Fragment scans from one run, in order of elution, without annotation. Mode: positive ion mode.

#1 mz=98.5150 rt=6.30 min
75.002;182,
84.006;651,
84.948;73,
87.007;641,
89.951;67,
90.077;129,
90.951;504,
92.951;65,
93.011;88,
96.013;1000

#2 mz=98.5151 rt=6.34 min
84.006;299,
86.008;67,
87.008;1000,
88.007;78,
90.950;503,
93.013;223,
95.013;117,
95.988;63,
96.013;959,
97.014;111

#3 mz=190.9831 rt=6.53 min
80.943;106,
105.964;220,
118.982;88,
121.968;1000,
123.968;228,
124.959;96,
128.983;130,
131.962;98,
144.982;130,
188.927;106

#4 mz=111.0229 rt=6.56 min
87.007;841,
88.006;65,
90.951;216,
96.012;1000,
97.013;282,
99.950;223,
103.013;53,
105.019;270,
106.018;322,
108.961;189

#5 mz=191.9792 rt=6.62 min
91.058;123,
93.035;107,
100.926;123,
107.052;142,
114.953;162,
121.968;369,
123.968;1000,
138.035;117,
148.028;117,
150.938;117

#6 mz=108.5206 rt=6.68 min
85.004;121,
87.008;403,
88.006;154,
95.012;839,
96.013;1000,
97.009;108,
102.005;190,
104.017;574,
104.104;121,
105.019;131

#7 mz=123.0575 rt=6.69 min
79.041;86,
80.033;117,
80.053;475,
90.953;140,
96.053;146,
97.035;153,
99.951;577,
100.945;120,
107.065;88,
123.057;1000

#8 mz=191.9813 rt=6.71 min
79.023;110,
105.968;164,
107.051;104,
116.972;102,
121.022;134,
123.967;1000,
132.961;146,
139.986;104,
148.942;104,
168.965;110

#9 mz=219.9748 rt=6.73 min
79.024;552,
90.947;295,
100.941;191,
102.972;261,
126.966;228,
134.957;958,
135.961;183,
138.957;353,
152.967;1000,
178.951;232

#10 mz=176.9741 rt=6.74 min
84.962;504,
86.007;140,
91.057;213,
94.998;213,
95.012;1000,
104.019;511,
115.018;132,
119.053;198,
125.014;210,
168.930;129

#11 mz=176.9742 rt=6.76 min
86.008;174,
89.010;273,
91.055;204,
95.012;612,
104.017;1000,
107.005;164,
116.157;155,
125.013;296,
148.089;220,
172.955;174

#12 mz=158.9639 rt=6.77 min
76.936;425,
89.944;209,
90.950;428,
97.010;1000,
104.015;311,
105.019;149,
107.952;216,
108.963;314,
120.025;136,
135.949;209

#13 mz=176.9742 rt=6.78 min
86.006;367,
95.012;1000,
95.999;94,
104.017;532,
116.008;347,
117.954;105,
121.000;79,
125.015;306,
125.995;103,
129.014;86

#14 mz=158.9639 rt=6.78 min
80.024;229,
90.950;211,
95.014;1000,
97.010;233,
108.962;318,
113.966;269,
117.950;332,
131.971;202,
133.983;238,
146.966;233

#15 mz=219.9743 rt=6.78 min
79.024;704,
134.959;1000,
150.954;227,
152.968;696,
163.994;158,
168.965;200,
172.952;185,
173.988;165,
196.964;185,
208.971;161

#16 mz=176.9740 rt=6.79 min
79.026;240,
86.006;223,
91.056;371,
95.011;1000,
96.016;163,
97.009;169,
104.018;718,
116.009;312,
125.011;205,
134.960;175

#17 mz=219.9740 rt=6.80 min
74.955;133,
79.025;597,
89.942;218,
108.961;154,
118.923;150,
134.960;468,
138.955;239,
150.957;249,
152.968;1000,
168.965;140

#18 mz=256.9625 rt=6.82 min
79.024;597,
85.105;180,
101.952;241,
105.919;202,
134.957;487,
150.957;285,
152.969;1000,
160.952;254,
174.886;184,
178.946;430

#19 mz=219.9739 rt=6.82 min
79.022;577,
90.951;154,
134.913;226,
134.958;466,
136.937;321,
152.940;154,
152.969;1000,
158.949;184,
166.944;167,
168.963;479

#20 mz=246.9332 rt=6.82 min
90.905;207,
124.087;885,
143.020;180,
146.917;165,
168.917;176,
171.906;1000,
179.027;169,
186.935;226,
188.925;249,
189.916;625

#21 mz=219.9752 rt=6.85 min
79.024;346,
125.962;124,
134.960;1000,
135.950;145,
143.987;134,
149.080;170,
150.952;576,
152.970;742,
170.015;120,
214.949;219

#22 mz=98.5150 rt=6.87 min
86.984;234,
87.007;481,
90.951;92,
95.012;1000,
96.013;753,
96.080;71,
96.959;63,
97.013;180

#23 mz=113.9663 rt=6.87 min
77.988;65,
90.881;57,
90.950;1000,
91.945;55,
100.944;192,
108.962;409

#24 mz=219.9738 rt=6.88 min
79.024;711,
87.910;194,
134.958;1000,
136.943;178,
150.976;169,
151.961;190,
152.968;570,
153.969;203,
159.008;211,
168.961;178

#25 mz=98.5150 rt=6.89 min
86.008;188,
87.007;1000,
90.950;645,
93.014;297,
94.011;196,
94.997;348,
95.012;674,
97.008;384

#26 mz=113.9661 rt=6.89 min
74.944;41,
90.950;1000,
95.012;62,
96.010;53,
100.945;194,
108.960;333,
113.966;115

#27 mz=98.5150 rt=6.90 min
86.003;95,
87.006;380,
87.990;152,
90.950;424,
94.011;247,
95.013;437,
96.015;1000,
97.011;247

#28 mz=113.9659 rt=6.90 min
83.064;51,
90.950;1000,
92.954;42,
100.945;222,
108.961;559,
109.961;40,
113.967;118

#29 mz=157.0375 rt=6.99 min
79.024;1000,
86.006;97,
95.013;246,
97.009;58,
104.018;79,
125.003;41

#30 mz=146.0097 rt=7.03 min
77.001;235,
84.044;136,
86.006;447,
95.012;1000,
104.016;735,
106.012;163,
121.968;803,
123.969;284,
125.017;224,
134.921;151

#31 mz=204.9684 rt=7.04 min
79.002;115,
84.962;1000,
85.085;111,
86.007;100,
102.974;115,
105.044;108,
120.978;262,
134.978;122,
152.963;140,
185.025;104

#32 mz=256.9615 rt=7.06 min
79.026;657,
80.027;213,
90.951;314,
99.939;188,
134.959;824,
150.956;264,
152.968;1000,
158.958;172,
168.964;301,
196.965;159

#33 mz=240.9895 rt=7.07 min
84.962;1000,
100.945;105,
102.972;137,
120.984;235,
152.975;105,
152.993;170,
188.923;115,
198.997;117,
206.939;162,
219.888;135

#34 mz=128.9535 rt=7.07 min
82.065;594,
86.010;478,
92.972;435,
93.957;478,
95.012;1000,
97.007;464,
97.991;435,
107.954;667,
112.958;565,
115.977;464

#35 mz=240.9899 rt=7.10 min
84.962;1000,
90.949;120,
102.973;156,
118.926;80,
120.980;116,
131.981;76,
165.989;76,
170.958;78,
180.986;160,
199.000;179

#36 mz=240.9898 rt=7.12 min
74.980;105,
84.963;1000,
102.971;157,
110.076;115,
120.983;199,
121.969;102,
131.974;105,
162.983;141,
180.112;118,
188.924;207

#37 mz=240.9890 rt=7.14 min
84.963;1000,
102.971;213,
114.976;147,
119.089;188,
138.991;143,
162.018;154,
162.978;217,
170.919;191,
181.000;151,
221.943;143

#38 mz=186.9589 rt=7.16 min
90.949;1000,
97.973;275,
107.953;335,
108.957;195,
113.967;330,
118.944;715,
125.964;275,
128.953;300,
136.954;275,
181.954;295

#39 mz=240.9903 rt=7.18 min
84.963;1000,
95.086;161,
107.090;161,
109.031;175,
136.954;161,
161.013;184,
162.980;290,
188.931;194,
205.913;157,
208.974;175

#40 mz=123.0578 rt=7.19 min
78.037;79,
79.071;67,
80.053;808,
90.953;82,
96.045;303,
99.950;104,
117.964;109,
123.059;1000

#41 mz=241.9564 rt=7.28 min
84.963;1000,
95.051;170,
102.970;126,
113.955;126,
156.968;183,
180.984;196,
185.965;148,
188.916;139,
199.004;122,
201.879;200

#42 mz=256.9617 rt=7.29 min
79.021;347,
133.962;222,
134.959;407,
137.972;181,
150.927;202,
152.967;1000,
153.973;149,
155.956;230,
196.960;137,
203.936;185

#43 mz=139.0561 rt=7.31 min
79.025;1000,
93.046;110,
95.013;494,
97.996;110,
104.020;118,
115.973;105,
116.951;148,
119.981;110,
121.043;97,
125.968;110

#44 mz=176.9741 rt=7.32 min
74.956;192,
90.951;1000,
95.011;768,
100.997;168,
107.953;284,
125.017;176,
125.965;548,
131.977;468,
135.946;500,
152.970;292

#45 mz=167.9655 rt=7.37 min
84.962;1000,
95.014;200,
99.005;82,
101.010;134,
102.973;232,
104.018;118,
112.957;124,
113.964;100,
116.969;100,
131.979;89

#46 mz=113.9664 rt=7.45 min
90.949;1000,
100.946;373,
108.935;58,
108.961;806

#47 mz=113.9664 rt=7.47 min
83.062;59,
89.952;79,
90.950;1000,
91.955;159,
96.087;110,
97.968;100,
100.946;79,
107.931;152,
108.959;759

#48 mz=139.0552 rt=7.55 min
79.024;1000,
93.047;77,
95.013;229,
96.009;119,
98.987;100,
116.006;116,
116.972;235,
117.093;110,
120.035;110

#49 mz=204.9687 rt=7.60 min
84.962;1000,
90.949;152,
108.961;217,
114.971;85,
118.945;188,
120.985;92,
131.039;92,
158.957;128,
169.971;97,
176.992;118

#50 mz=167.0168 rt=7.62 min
77.001;64,
80.943;64,
84.963;1000,
95.013;59,
102.971;102,
105.965;57,
116.020;57,
123.971;101,
143.984;54,
154.951;56

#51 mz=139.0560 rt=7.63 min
79.023;1000,
95.012;544,
95.080;72,
98.961;122,
104.018;122,
115.976;131

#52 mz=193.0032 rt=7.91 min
90.934;183,
107.047;157,
107.960;227,
108.963;179,
114.069;162,
123.968;1000,
130.946;166,
133.959;271,
135.959;188,
188.919;183

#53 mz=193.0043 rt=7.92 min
107.053;136,
114.068;113,
116.967;129,
122.945;110,
123.968;1000,
134.014;117,
134.975;252,
149.026;136,
164.993;366,
169.964;120

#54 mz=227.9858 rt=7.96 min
108.961;399,
113.966;287,
115.977;377,
118.946;471,
123.945;345,
136.956;1000,
146.965;614,
160.953;395,
181.952;668,
186.959;332

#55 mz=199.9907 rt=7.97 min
90.951;1000,
108.961;541,
113.967;323,
125.967;437,
128.954;480,
136.961;265,
146.962;387,
153.958;591,
158.963;509,
176.981;283

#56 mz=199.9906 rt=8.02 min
90.949;1000,
107.953;201,
108.961;372,
114.974;197,
123.059;206,
125.965;188,
128.952;316,
153.958;162,
154.966;169,
176.974;151

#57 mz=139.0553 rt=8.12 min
79.025;1000,
95.013;265,
104.016;97,
116.970;81

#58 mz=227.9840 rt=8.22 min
74.956;339,
90.951;1000,
108.960;392,
114.978;247,
118.943;322,
131.978;612,
136.956;894,
146.961;330,
154.964;396,
163.941;987

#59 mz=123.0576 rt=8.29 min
80.052;1000,
81.056;52,
96.045;119,
123.057;821

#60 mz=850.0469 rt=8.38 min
92.033;62,
236.959;97,
245.940;82,
266.928;59,
299.922;52,
432.932;55,
655.963;59,
675.973;156,
807.999;1000,
809.005;107

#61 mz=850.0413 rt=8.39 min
245.941;125,
248.922;98,
254.965;98,
299.932;179,
317.940;122,
324.928;90,
675.975;114,
807.894;96,
808.000;1000,
809.009;124

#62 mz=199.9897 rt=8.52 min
90.950;1000,
108.961;300,
114.973;216,
128.954;321,
135.948;362,
136.955;143,
146.965;280,
153.958;268,
170.960;152,
176.974;192

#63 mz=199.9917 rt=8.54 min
90.948;1000,
97.010;284,
108.962;293,
113.966;254,
114.973;259,
116.977;241,
131.983;241,
135.946;422,
136.956;280,
146.963;319

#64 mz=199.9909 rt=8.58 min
90.951;807,
107.953;406,
108.960;1000,
123.057;221,
125.962;317,
128.954;229,
133.011;233,
135.950;394,
146.962;329,
153.957;357

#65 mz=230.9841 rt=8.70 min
90.950;525,
108.961;356,
118.944;540,
134.974;322,
136.957;1000,
136.993;360,
146.964;295,
153.959;356,
154.964;391,
179.980;337

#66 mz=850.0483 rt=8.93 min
192.006;117,
203.960;115,
245.934;110,
246.925;187,
248.915;115,
254.968;121,
266.933;180,
317.927;149,
675.966;134,
808.000;1000

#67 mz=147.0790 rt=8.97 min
84.048;1000,
84.082;168,
85.051;126,
117.072;117,
120.029;81,
130.051;225,
130.091;93,
137.041;93,
147.076;69

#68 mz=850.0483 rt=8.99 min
175.993;85,
234.965;71,
243.941;67,
245.943;98,
317.945;84,
319.939;172,
543.984;75,
675.971;141,
808.003;1000,
809.002;137

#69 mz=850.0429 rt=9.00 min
172.005;94,
243.943;127,
245.941;235,
263.952;97,
319.929;108,
451.947;103,
563.963;128,
675.988;161,
807.999;1000,
809.007;211

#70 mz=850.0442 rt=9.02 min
173.997;65,
175.996;151,
245.934;127,
324.926;87,
543.967;81,
563.968;167,
675.987;106,
808.000;1000,
809.013;75,
850.056;95

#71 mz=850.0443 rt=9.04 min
90.019;79,
155.991;75,
183.954;79,
234.960;100,
245.941;147,
359.947;78,
431.948;114,
675.979;261,
808.001;1000,
850.044;147

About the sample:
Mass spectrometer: maXis
Preparation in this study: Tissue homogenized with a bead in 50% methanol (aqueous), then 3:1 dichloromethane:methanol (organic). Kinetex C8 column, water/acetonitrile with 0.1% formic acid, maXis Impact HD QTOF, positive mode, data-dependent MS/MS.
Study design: Mice were infected with Leishmania major in the footpad, and infected and uninfected footpad tissue was collected to profile host metabolite changes in cutaneous leishmaniasis. Tissue was extracted with aqueous and organic solvents and analysed by untargeted LC-MS/MS.
Sample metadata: run type: pooled QC; method: aqueous extract
Title: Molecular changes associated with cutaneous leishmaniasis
